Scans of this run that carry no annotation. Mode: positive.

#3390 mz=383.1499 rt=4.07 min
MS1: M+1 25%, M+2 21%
86.101 / 12
132.110 / 17
191.013 / 12
200.031 / 12
250.038 / 23
251.034 / 17
252.055 / 17
254.072 / 12
270.066 / 45
288.076 / 17
301.149 / 61
323.134 / 100
341.148 / 12
383.149 / 45

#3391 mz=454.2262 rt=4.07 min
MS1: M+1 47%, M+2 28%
85.037 / 8
140.073 / 8
144.148 / 8
152.067 / 8
170.055 / 8
270.059 / 15
321.116 / 15
322.115 / 43
323.132 / 30
332.126 / 15
341.151 / 23
397.680 / 15
413.157 / 15
454.222 / 100

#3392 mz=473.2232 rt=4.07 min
59.930 / 3
64.964 / 3
120.075 / 3
137.030 / 3
149.833 / 3
176.154 / 3
293.075 / 7
342.141 / 7
383.152 / 7
413.155 / 13
454.231 / 10
454.717 / 7
455.229 / 10
473.224 / 100

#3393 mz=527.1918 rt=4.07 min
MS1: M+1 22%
61.890 / 2
83.085 / 2
140.073 / 2
152.066 / 4
174.047 / 19
244.091 / 4
256.974 / 2
305.154 / 4
306.095 / 100
328.046 / 11
330.111 / 6
396.134 / 4
473.227 / 6
486.052 / 13

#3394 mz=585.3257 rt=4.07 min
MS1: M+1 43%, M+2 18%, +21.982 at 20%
63.069 / 4
77.030 / 4
89.054 / 4
152.066 / 4
157.041 / 4
171.918 / 4
174.042 / 4
247.082 / 8
306.088 / 19
322.109 / 8
454.216 / 100
472.237 / 16
486.061 / 8
555.207 / 8

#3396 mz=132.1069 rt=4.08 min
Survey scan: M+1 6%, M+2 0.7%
41.041 / 32
43.057 / 55
44.052 / 100
69.072 / 2
86.101 / 30

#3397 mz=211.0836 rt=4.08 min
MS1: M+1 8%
41.042 / 4
43.055 / 9
44.051 / 16
56.967 / 100
69.073 / 6
81.999 / 6
82.981 / 6
84.962 / 6
86.098 / 50
96.998 / 6
100.996 / 13
108.016 / 17
122.034 / 9
124.047 / 12

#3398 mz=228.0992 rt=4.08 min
56.965 / 100
70.071 / 25
82.990 / 25
84.985 / 25
86.098 / 25
96.998 / 25
98.977 / 75
100.993 / 50
108.019 / 25
110.978 / 25
122.033 / 50
123.066 / 25
127.962 / 50
128.991 / 50

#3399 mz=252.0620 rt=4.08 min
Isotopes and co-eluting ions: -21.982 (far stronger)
56.967 / 100
72.963 / 8
82.000 / 10
84.963 / 8
108.013 / 21
111.013 / 6
122.030 / 14
124.047 / 74
128.990 / 10
140.042 / 29
142.065 / 8
152.043 / 15
170.056 / 63
188.061 / 15

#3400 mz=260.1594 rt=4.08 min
56.965 / 4
60.081 / 2
85.029 / 18
86.101 / 2
98.977 / 100
124.045 / 3
140.040 / 2
142.063 / 2
144.109 / 2
170.055 / 15
260.158 / 2

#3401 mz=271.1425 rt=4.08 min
56.966 / 8
72.961 / 2
86.098 / 4
98.978 / 100
124.047 / 8
140.042 / 7
153.026 / 16
170.053 / 26
171.038 / 3
188.069 / 4
212.065 / 3
230.075 / 5

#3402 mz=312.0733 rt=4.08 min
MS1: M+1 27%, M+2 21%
56.967 / 14
72.962 / 7
83.979 / 4
98.977 / 41
108.014 / 5
124.048 / 15
140.040 / 13
152.041 / 5
153.031 / 5
170.055 / 100
188.063 / 11
198.979 / 27
230.079 / 5
252.073 / 5

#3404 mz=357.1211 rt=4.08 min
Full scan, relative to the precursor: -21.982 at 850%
74.073 / 32
86.095 / 32
112.924 / 32
140.921 / 32
152.062 / 32
170.930 / 32
214.958 / 100
228.029 / 32
238.015 / 48
254.016 / 32
256.020 / 64
256.970 / 32
257.980 / 32
357.121 / 80

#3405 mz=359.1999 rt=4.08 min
86.101 / 13
98.979 / 13
124.047 / 13
153.031 / 20
170.051 / 64
188.067 / 20
214.962 / 20
240.997 / 13
256.977 / 20
257.978 / 26
283.157 / 13
284.127 / 26
287.036 / 13
301.146 / 100

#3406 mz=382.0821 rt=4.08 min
69.102 / 3
86.102 / 3
94.088 / 3
98.977 / 6
99.095 / 6
132.106 / 3
136.839 / 3
152.050 / 3
190.014 / 28
250.036 / 100
283.150 / 6
301.151 / 13
341.146 / 9
359.142 / 9

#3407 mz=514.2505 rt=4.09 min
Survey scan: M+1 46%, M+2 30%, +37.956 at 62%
122.128 / 10
147.081 / 10
190.012 / 10
222.025 / 10
246.753 / 10
250.038 / 30
262.988 / 10
270.052 / 10
296.971 / 10
383.152 / 92
414.967 / 20
454.234 / 100
472.224 / 20
473.230 / 50

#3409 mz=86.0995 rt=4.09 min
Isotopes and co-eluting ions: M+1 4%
40.922 / 2
41.040 / 100
42.035 / 3
43.056 / 38
44.052 / 32
44.909 / 2
47.982 / 2
49.986 / 2
53.017 / 2
54.923 / 2
56.050 / 2
57.059 / 3
59.066 / 2
86.101 / 3

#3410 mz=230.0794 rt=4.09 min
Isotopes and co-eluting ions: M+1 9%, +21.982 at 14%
54.986 / 6
56.967 / 16
71.955 / 3
83.976 / 3
86.099 / 3
98.978 / 100
108.016 / 3
122.031 / 3
124.047 / 8
128.988 / 2
138.996 / 2
140.045 / 2
153.029 / 9
170.055 / 3

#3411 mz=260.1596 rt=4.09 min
43.018 / 8
60.084 / 2
85.031 / 30
98.978 / 100
144.107 / 2

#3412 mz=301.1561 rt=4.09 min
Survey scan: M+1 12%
56.966 / 14
86.099 / 16
98.979 / 28
124.048 / 16
132.108 / 5
140.040 / 10
142.058 / 5
152.041 / 7
153.024 / 23
170.055 / 100
171.037 / 5
188.065 / 8
284.127 / 8
301.154 / 16

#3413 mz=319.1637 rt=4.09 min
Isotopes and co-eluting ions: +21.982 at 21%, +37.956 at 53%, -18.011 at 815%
86.098 / 100
98.982 / 50
102.970 / 50
124.048 / 50
140.043 / 50
144.033 / 50
146.920 / 50
170.053 / 75
178.043 / 50
188.063 / 75
204.044 / 50
221.025 / 50
256.963 / 50
261.141 / 100

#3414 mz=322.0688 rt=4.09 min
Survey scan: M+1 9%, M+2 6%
56.967 / 16
83.053 / 16
86.098 / 74
98.978 / 16
132.110 / 16
170.053 / 16
188.065 / 16
190.014 / 100
194.932 / 16
204.040 / 40
219.045 / 16
228.044 / 16
319.155 / 16
322.072 / 60

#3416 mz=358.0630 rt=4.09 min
86.097 / 3
89.062 / 3
98.978 / 15
103.043 / 4
133.092 / 3
153.987 / 3
154.935 / 4
172.955 / 3
196.952 / 3
214.960 / 12
227.077 / 4
256.977 / 100
274.982 / 6
286.042 / 6

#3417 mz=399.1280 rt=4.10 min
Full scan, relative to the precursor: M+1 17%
56.050 / 8
98.975 / 8
172.946 / 8
184.946 / 8
256.977 / 81
268.033 / 8
270.050 / 8
273.063 / 8
274.982 / 8
286.037 / 82
298.035 / 8
304.053 / 8
358.062 / 21
399.124 / 100

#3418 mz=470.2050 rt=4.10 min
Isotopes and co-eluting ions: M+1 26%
86.099 / 2
113.121 / 2
144.149 / 2
256.979 / 4
286.035 / 6
328.051 / 11
339.124 / 4
357.121 / 6
368.980 / 9
386.988 / 4
399.138 / 6
410.058 / 9
429.140 / 9
470.205 / 100

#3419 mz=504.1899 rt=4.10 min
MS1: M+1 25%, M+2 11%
171.182 / 2
208.028 / 2
209.034 / 2
214.929 / 2
260.950 / 2
269.766 / 2
357.113 / 3
362.035 / 6
373.095 / 3
384.154 / 5
391.107 / 3
399.481 / 3
470.214 / 8
504.188 / 100

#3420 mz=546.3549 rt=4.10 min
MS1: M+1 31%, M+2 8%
84.082 / 16
86.099 / 37
129.106 / 100
197.169 / 5
242.194 / 29
243.181 / 5
260.204 / 56
287.153 / 12
363.036 / 5
373.302 / 19
415.257 / 5
486.049 / 6
504.188 / 18
528.346 / 6

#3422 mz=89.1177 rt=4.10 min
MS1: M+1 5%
41.043 / 11
42.021 / 11
42.906 / 25
43.031 / 100
44.057 / 25
44.999 / 11
46.075 / 12
47.003 / 11
48.024 / 11
52.078 / 11
54.002 / 11
57.987 / 12
72.086 / 37
82.929 / 12

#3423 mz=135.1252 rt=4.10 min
40.030 / 5
41.037 / 5
42.046 / 5
43.054 / 8
44.050 / 56
45.057 / 32
46.074 / 100
54.009 / 3
72.093 / 5
76.083 / 3
89.117 / 46

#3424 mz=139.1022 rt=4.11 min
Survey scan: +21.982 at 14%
42.036 / 2
44.053 / 2
46.025 / 2
52.018 / 2
54.036 / 33
56.966 / 49
69.045 / 2
70.066 / 2
72.061 / 2
81.046 / 100
89.119 / 2
97.044 / 2
119.032 / 2
122.072 / 5

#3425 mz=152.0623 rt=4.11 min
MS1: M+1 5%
43.030 / 8
55.030 / 7
65.013 / 3
79.056 / 3
80.027 / 8
81.048 / 3
82.043 / 5
107.038 / 13
109.051 / 3
110.037 / 45
134.047 / 3
135.035 / 100
152.064 / 19

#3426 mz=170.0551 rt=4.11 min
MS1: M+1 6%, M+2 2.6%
41.037 / 7
56.044 / 7
56.967 / 100
64.968 / 7
66.991 / 7
71.951 / 13
80.029 / 7
83.062 / 20
96.070 / 13
108.012 / 13
115.056 / 20
124.097 / 13
135.033 / 13
142.073 / 13

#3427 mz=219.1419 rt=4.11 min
55.054 / 10
57.060 / 5
60.049 / 5
71.952 / 5
72.082 / 79
74.062 / 5
83.063 / 5
86.102 / 17
98.978 / 100
116.985 / 5
120.068 / 5
131.063 / 7
145.082 / 5
146.064 / 5

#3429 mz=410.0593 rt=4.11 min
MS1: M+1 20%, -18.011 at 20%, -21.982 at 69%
86.098 / 4
98.975 / 9
127.099 / 4
132.103 / 4
149.026 / 4
170.053 / 4
174.044 / 6
204.042 / 20
214.960 / 20
237.997 / 11
252.057 / 11
328.054 / 100
346.056 / 11
369.126 / 9

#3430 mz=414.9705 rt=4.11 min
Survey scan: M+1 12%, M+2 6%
60.046 / 11
86.099 / 17
98.984 / 11
116.133 / 11
157.107 / 11
185.093 / 11
211.155 / 11
214.100 / 11
214.962 / 17
243.052 / 28
256.974 / 100
270.061 / 17
328.051 / 28
357.118 / 17

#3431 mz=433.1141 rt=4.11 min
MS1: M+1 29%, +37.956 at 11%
92.932 / 25
98.985 / 25
115.052 / 25
188.078 / 50
191.180 / 50
244.030 / 50
256.974 / 100
286.035 / 100
302.013 / 50
320.027 / 100
332.049 / 50
341.055 / 75
342.055 / 75
392.050 / 50

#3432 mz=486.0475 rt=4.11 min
152.059 / 13
155.192 / 13
166.094 / 25
173.103 / 13
211.090 / 13
242.933 / 25
256.974 / 25
312.937 / 38
328.051 / 100
341.135 / 25
360.136 / 25
384.972 / 38
426.147 / 25
433.114 / 50

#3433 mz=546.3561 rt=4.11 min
84.083 / 10
86.098 / 26
129.105 / 92
174.066 / 2
242.196 / 19
243.174 / 3
260.206 / 44
287.151 / 7
373.296 / 12
433.267 / 5
528.350 / 4
546.358 / 100

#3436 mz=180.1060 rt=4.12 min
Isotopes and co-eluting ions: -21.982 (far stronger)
45.035 / 24
56.051 / 12
56.966 / 39
58.066 / 6
65.033 / 6
69.033 / 6
70.053 / 6
71.054 / 6
80.045 / 6
83.061 / 6
98.098 / 18
134.099 / 12
158.121 / 100
180.106 / 24

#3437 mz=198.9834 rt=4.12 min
54.987 / 13
56.051 / 6
56.966 / 19
57.938 / 6
58.069 / 6
71.956 / 13
74.929 / 6
84.081 / 19
97.000 / 13
98.096 / 13
98.975 / 100
99.983 / 19
126.969 / 31
144.955 / 19

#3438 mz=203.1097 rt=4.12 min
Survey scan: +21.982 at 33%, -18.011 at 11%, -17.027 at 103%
44.050 / 80
56.965 / 29
57.922 / 14
70.066 / 29
76.006 / 14
83.001 / 43
86.063 / 29
98.979 / 29
111.006 / 29
119.076 / 71
120.080 / 57
130.066 / 29
132.050 / 29
157.043 / 100

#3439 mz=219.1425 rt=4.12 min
55.057 / 7
60.046 / 20
72.082 / 100
74.063 / 5
86.099 / 28
98.978 / 56
120.068 / 4
131.068 / 5
145.081 / 4
146.066 / 7

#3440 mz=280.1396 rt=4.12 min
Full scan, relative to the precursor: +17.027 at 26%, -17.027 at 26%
41.043 / 7
43.019 / 7
57.072 / 35
59.059 / 14
72.082 / 14
98.979 / 21
103.056 / 14
118.069 / 14
120.083 / 54
149.026 / 58
150.031 / 100
201.052 / 14
202.055 / 14
262.200 / 14

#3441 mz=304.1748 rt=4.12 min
56.969 / 25
67.984 / 25
68.967 / 25
72.962 / 25
74.065 / 25
85.032 / 100
153.019 / 50
156.044 / 50
170.064 / 50
173.070 / 100
178.019 / 50
202.051 / 50
205.043 / 50
259.024 / 50

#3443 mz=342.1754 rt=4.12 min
56.966 / 4
59.062 / 12
98.978 / 12
124.045 / 5
152.064 / 15
153.027 / 19
170.055 / 100
188.065 / 8
240.999 / 9
256.972 / 5
283.140 / 6
284.127 / 13
301.159 / 71
319.165 / 7

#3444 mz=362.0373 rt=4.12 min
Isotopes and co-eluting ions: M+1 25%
98.978 / 33
140.045 / 22
152.059 / 22
153.031 / 22
170.056 / 82
188.063 / 22
214.964 / 73
240.994 / 22
269.974 / 22
270.977 / 56
274.107 / 22
301.156 / 100
302.162 / 33
362.035 / 33

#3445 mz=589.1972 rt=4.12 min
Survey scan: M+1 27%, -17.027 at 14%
52.896 / 3
146.933 / 3
172.950 / 3
174.042 / 14
189.070 / 3
215.166 / 3
241.165 / 3
246.173 / 3
286.701 / 3
300.140 / 3
304.068 / 3
306.086 / 100
529.193 / 7
529.908 / 7

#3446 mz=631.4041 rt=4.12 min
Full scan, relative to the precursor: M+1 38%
168.072 / 7
174.044 / 4
253.179 / 4
288.940 / 4
306.095 / 14
343.900 / 4
350.860 / 4
351.418 / 4
383.163 / 4
399.267 / 4
424.917 / 4
456.874 / 4
511.126 / 7
631.401 / 100

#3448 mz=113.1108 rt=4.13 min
40.929 / 86
41.041 / 86
43.032 / 100
49.969 / 86
55.008 / 86
56.050 / 86
59.060 / 86
59.978 / 86
61.946 / 86
70.048 / 100
80.058 / 100
84.055 / 100
95.061 / 100
113.111 / 100

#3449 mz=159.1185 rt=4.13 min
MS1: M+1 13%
42.035 / 39
55.056 / 45
57.058 / 3
59.048 / 3
71.955 / 3
72.082 / 100
96.084 / 3
98.978 / 20
113.111 / 12
115.058 / 15
117.059 / 21
130.068 / 21
132.085 / 13
142.070 / 6

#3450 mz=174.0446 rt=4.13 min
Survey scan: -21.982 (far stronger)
42.035 / 40
55.023 / 20
59.040 / 20
65.042 / 20
69.070 / 40
72.081 / 100
73.058 / 20
77.038 / 20
83.050 / 20
86.057 / 40
87.100 / 20
91.053 / 20
93.071 / 40
115.056 / 40

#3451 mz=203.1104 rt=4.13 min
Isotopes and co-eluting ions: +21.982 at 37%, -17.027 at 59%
44.050 / 47
55.023 / 12
70.064 / 12
83.003 / 24
84.042 / 12
86.061 / 24
92.062 / 24
101.951 / 24
111.006 / 24
119.072 / 100
120.075 / 59
130.068 / 47
132.053 / 35
157.052 / 68

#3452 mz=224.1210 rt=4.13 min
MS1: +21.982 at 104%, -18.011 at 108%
42.033 / 50
55.018 / 50
60.046 / 100
70.027 / 50
72.044 / 50
73.030 / 50
79.055 / 50
80.052 / 50
85.032 / 50
100.975 / 100
119.072 / 50
120.086 / 100
136.067 / 50
146.086 / 50

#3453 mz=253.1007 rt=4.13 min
55.054 / 40
55.923 / 20
56.967 / 100
84.958 / 40
86.097 / 20
98.049 / 20
98.986 / 20
124.050 / 80
125.043 / 40
140.043 / 40
152.045 / 40
154.077 / 40
170.055 / 60
171.049 / 40

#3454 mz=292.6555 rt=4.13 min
56.971 / 4
72.961 / 11
83.978 / 4
86.101 / 8
98.974 / 4
100.955 / 4
101.062 / 8
124.050 / 8
140.047 / 8
146.062 / 8
170.051 / 100
173.075 / 8
188.070 / 11
209.124 / 8

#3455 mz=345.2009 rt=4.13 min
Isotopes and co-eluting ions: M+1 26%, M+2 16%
56.968 / 7
72.085 / 15
86.099 / 22
129.108 / 15
130.944 / 15
153.027 / 15
170.058 / 22
173.075 / 22
188.069 / 15
214.102 / 100
267.166 / 22
285.180 / 30
286.168 / 15
304.173 / 37

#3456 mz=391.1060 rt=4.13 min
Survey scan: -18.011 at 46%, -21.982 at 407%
86.099 / 11
92.915 / 6
121.034 / 6
132.105 / 11
149.026 / 100
153.026 / 11
170.051 / 6
174.103 / 6
175.860 / 6
180.070 / 6
230.079 / 28
237.023 / 11
248.093 / 11
271.102 / 11

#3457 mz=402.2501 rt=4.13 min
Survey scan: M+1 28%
45.036 / 25
87.047 / 50
89.066 / 50
103.038 / 75
110.081 / 25
114.056 / 25
131.070 / 50
132.102 / 25
133.094 / 25
149.026 / 50
163.108 / 25
170.053 / 25
177.118 / 50
301.151 / 100

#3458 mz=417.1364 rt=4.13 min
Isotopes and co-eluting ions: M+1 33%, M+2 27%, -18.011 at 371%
44.042 / 20
103.044 / 20
133.111 / 20
155.086 / 40
185.007 / 40
244.023 / 40
270.057 / 40
279.071 / 40
286.037 / 40
286.177 / 40
306.095 / 40
326.059 / 40
357.132 / 100
399.116 / 40

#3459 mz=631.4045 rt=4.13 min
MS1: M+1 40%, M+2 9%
67.989 / 4
102.102 / 4
181.933 / 4
188.815 / 4
210.027 / 4
253.163 / 4
286.135 / 4
295.805 / 4
298.249 / 4
326.064 / 4
357.113 / 4
578.558 / 9
613.391 / 9
631.401 / 100

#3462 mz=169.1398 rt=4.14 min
57.072 / 20
58.064 / 40
71.021 / 20
81.046 / 20
82.030 / 20
85.064 / 20
91.063 / 20
96.050 / 100
98.054 / 20
104.060 / 40
108.063 / 20
121.091 / 100
123.097 / 40
124.066 / 40

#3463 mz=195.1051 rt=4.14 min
40.985 / 33
45.033 / 67
82.024 / 33
85.015 / 67
92.039 / 33
95.002 / 33
96.073 / 33
106.070 / 33
112.994 / 33
123.007 / 100
136.007 / 33
139.065 / 33
140.966 / 33
150.098 / 33

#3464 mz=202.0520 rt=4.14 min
77.041 / 5
91.056 / 25
98.979 / 5
100.982 / 4
102.973 / 4
115.018 / 3
117.058 / 6
118.068 / 63
119.075 / 90
139.017 / 3
143.016 / 3
156.044 / 100

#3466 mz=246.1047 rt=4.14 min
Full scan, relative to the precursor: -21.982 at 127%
44.047 / 9
60.085 / 9
65.967 / 9
67.983 / 37
85.033 / 100
86.097 / 9
98.978 / 28
100.996 / 9
102.973 / 19
108.022 / 9
126.028 / 9
131.046 / 9
142.043 / 19
148.048 / 19

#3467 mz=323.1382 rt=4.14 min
80.869 / 4
98.975 / 58
103.073 / 4
104.095 / 4
145.101 / 4
174.044 / 4
176.005 / 7
191.015 / 4
192.990 / 4
198.981 / 7
205.043 / 7
210.056 / 7
240.996 / 100
259.008 / 7

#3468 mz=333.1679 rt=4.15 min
76.974 / 33
84.045 / 67
98.989 / 33
99.962 / 67
130.068 / 67
132.089 / 100
139.880 / 33
142.080 / 33
147.080 / 67
149.168 / 33
159.103 / 67
162.026 / 33
170.064 / 67
241.001 / 67

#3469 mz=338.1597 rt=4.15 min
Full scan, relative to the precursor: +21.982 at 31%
67.056 / 20
69.969 / 20
86.102 / 20
87.042 / 20
132.110 / 20
147.018 / 20
157.078 / 20
158.087 / 80
159.089 / 20
167.066 / 20
176.044 / 40
182.088 / 40
204.042 / 100
248.119 / 40

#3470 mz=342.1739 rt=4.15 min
59.060 / 26
72.963 / 7
86.098 / 7
98.978 / 7
124.048 / 7
152.064 / 24
153.027 / 28
170.055 / 100
188.065 / 18
240.992 / 25
283.149 / 10
284.129 / 11
301.151 / 96
319.160 / 9

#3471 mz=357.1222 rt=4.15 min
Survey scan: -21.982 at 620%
86.102 / 38
140.926 / 38
153.029 / 38
170.055 / 94
194.882 / 38
210.019 / 38
214.962 / 56
228.046 / 56
238.015 / 38
241.001 / 56
254.009 / 38
256.979 / 38
301.158 / 94
357.126 / 100

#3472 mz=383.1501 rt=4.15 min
55.038 / 17
86.097 / 17
98.950 / 17
102.068 / 17
116.074 / 17
132.079 / 17
156.153 / 17
170.045 / 17
175.990 / 17
186.795 / 17
195.047 / 17
270.059 / 68
323.137 / 34
383.149 / 100

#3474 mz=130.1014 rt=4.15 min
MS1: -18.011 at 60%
41.040 / 3
68.054 / 3
70.067 / 100
71.053 / 3

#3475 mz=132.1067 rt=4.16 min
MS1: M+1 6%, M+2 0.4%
41.039 / 29
43.056 / 66
44.051 / 100
69.071 / 3
86.099 / 32

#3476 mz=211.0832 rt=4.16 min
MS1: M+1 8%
40.973 / 14
43.059 / 14
44.051 / 28
55.016 / 7
56.966 / 100
82.983 / 14
84.963 / 14
86.099 / 62
100.993 / 35
108.014 / 28
122.036 / 21
124.045 / 21
140.040 / 28
170.047 / 21

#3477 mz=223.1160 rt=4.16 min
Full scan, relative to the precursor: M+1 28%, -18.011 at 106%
42.036 / 11
59.061 / 19
77.040 / 11
82.999 / 6
91.057 / 58
95.051 / 30
98.978 / 66
99.983 / 20
107.051 / 24
119.053 / 71
123.047 / 100
136.080 / 95
147.047 / 22
165.059 / 9

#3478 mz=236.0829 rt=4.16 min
55.969 / 10
59.064 / 10
72.085 / 10
82.019 / 21
86.099 / 31
91.052 / 21
98.978 / 31
110.082 / 31
119.052 / 42
123.046 / 31
124.063 / 100
136.080 / 31
154.077 / 65
160.114 / 21

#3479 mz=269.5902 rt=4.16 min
45.037 / 50
56.966 / 50
89.062 / 100
98.979 / 50
103.038 / 100
120.086 / 75
137.044 / 50
138.960 / 50
140.047 / 50
140.975 / 50
154.076 / 75
154.942 / 50
168.973 / 50
170.055 / 75

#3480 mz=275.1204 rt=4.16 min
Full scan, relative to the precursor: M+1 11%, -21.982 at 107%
44.040 / 13
54.988 / 13
56.965 / 13
58.959 / 13
65.952 / 13
98.978 / 95
102.973 / 50
112.007 / 25
169.096 / 25
170.053 / 25
214.968 / 25
217.111 / 38
256.968 / 25
275.122 / 100

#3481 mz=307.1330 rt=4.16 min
56.961 / 5
81.046 / 11
120.080 / 11
122.076 / 81
144.052 / 71
158.100 / 11
164.089 / 100
164.969 / 11
174.047 / 99
175.046 / 53
196.195 / 11
204.042 / 11
225.028 / 16
275.122 / 16

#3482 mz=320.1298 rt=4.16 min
56.900 / 20
74.934 / 40
81.047 / 20
81.999 / 40
98.979 / 100
110.981 / 40
132.106 / 40
140.002 / 40
155.941 / 40
159.010 / 40
172.950 / 40
192.003 / 40
238.002 / 60
302.010 / 40

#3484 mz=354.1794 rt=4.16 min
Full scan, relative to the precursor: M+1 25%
60.047 / 40
74.056 / 40
116.076 / 80
120.085 / 80
127.059 / 40
143.088 / 80
161.095 / 40
166.096 / 40
166.924 / 40
189.095 / 40
198.983 / 40
199.991 / 40
214.964 / 80
313.073 / 100

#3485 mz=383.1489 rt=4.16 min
78.002 / 25
86.098 / 50
87.102 / 25
98.956 / 25
120.077 / 25
120.945 / 25
132.071 / 25
168.966 / 25
223.861 / 25
240.997 / 100
252.062 / 50
270.068 / 100
323.144 / 100
383.149 / 100

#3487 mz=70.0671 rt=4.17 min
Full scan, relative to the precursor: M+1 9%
40.054 / 43
41.019 / 43
41.955 / 43
43.956 / 43
44.070 / 43
44.984 / 43
45.911 / 43
47.058 / 43
48.158 / 50
54.334 / 50
58.683 / 50
60.060 / 50
64.971 / 50
70.068 / 100

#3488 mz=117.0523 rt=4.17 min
42.025 / 4
43.032 / 10
44.967 / 4
46.996 / 18
48.996 / 10
54.033 / 18
54.988 / 4
62.007 / 7
73.999 / 10
89.017 / 52
90.046 / 7
101.018 / 7
102.027 / 100
117.055 / 14

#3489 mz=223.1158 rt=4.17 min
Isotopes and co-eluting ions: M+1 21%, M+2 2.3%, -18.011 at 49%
42.036 / 12
59.062 / 26
77.039 / 8
91.059 / 61
95.051 / 31
98.978 / 62
99.983 / 15
107.054 / 17
112.054 / 8
119.053 / 72
123.049 / 96
136.079 / 100
147.051 / 21
165.061 / 19

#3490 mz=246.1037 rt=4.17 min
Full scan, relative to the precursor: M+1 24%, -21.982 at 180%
56.967 / 18
67.983 / 24
85.029 / 100
85.992 / 12
91.053 / 12
98.978 / 29
103.007 / 18
113.991 / 24
119.049 / 12
123.050 / 24
136.079 / 24
142.019 / 12
158.017 / 12
246.102 / 12

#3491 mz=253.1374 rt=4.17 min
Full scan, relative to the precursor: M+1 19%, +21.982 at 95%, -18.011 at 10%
40.026 / 25
43.929 / 25
45.032 / 25
56.967 / 75
71.065 / 25
72.963 / 25
81.999 / 25
87.045 / 25
96.084 / 50
103.043 / 50
140.042 / 75
153.040 / 50
170.057 / 50
171.057 / 100

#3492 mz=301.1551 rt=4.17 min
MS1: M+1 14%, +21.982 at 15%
56.967 / 15
72.961 / 10
86.098 / 15
98.977 / 26
108.012 / 10
124.047 / 20
130.930 / 10
140.043 / 15
152.041 / 10
153.024 / 26
170.055 / 100
188.067 / 15
283.135 / 15
301.159 / 15

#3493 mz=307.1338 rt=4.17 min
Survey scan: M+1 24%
61.977 / 3
81.048 / 3
98.982 / 3
122.076 / 100
144.052 / 34
153.026 / 3
158.089 / 5
164.086 / 73
170.058 / 3
174.046 / 14
175.043 / 14
214.956 / 3
225.021 / 12

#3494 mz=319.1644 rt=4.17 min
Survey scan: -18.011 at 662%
67.068 / 25
71.976 / 25
86.094 / 25
96.932 / 25
122.070 / 75
144.050 / 50
154.077 / 50
164.082 / 100
167.041 / 50
174.042 / 50
186.018 / 50
188.080 / 75
273.163 / 50
284.127 / 50

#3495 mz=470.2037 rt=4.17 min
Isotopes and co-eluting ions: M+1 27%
40.963 / 20
42.067 / 20
103.985 / 20
119.150 / 20
132.081 / 20
139.982 / 20
188.057 / 20
211.153 / 20
214.956 / 20
222.775 / 20
328.046 / 100
368.970 / 40
410.058 / 60
429.143 / 40

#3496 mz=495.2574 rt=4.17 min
120.088 / 60
175.124 / 60
190.104 / 40
226.115 / 40
259.069 / 40
305.177 / 100
328.051 / 40
346.148 / 40
391.096 / 80
417.138 / 40
433.115 / 40
454.216 / 40
470.211 / 40
477.240 / 40

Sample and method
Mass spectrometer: ABI Sciex 6600 TripleTOF
Study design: Untargeted metabolomics of MCF-7 breast cancer cells comparing control cells with YEATS4 knockdown cells. The study tests how this histone crotonylation reader affects fatty acid metabolism. Pooled QC samples were also run.
Run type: pooled QC
Sample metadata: chromatography: Reversed phase; ACQUITY UPLC BEH Amide (100 x 2.1mm,1.7um); sample source: MCF-7 cell; treatment: quality control; material: Breast cancer cells
Project: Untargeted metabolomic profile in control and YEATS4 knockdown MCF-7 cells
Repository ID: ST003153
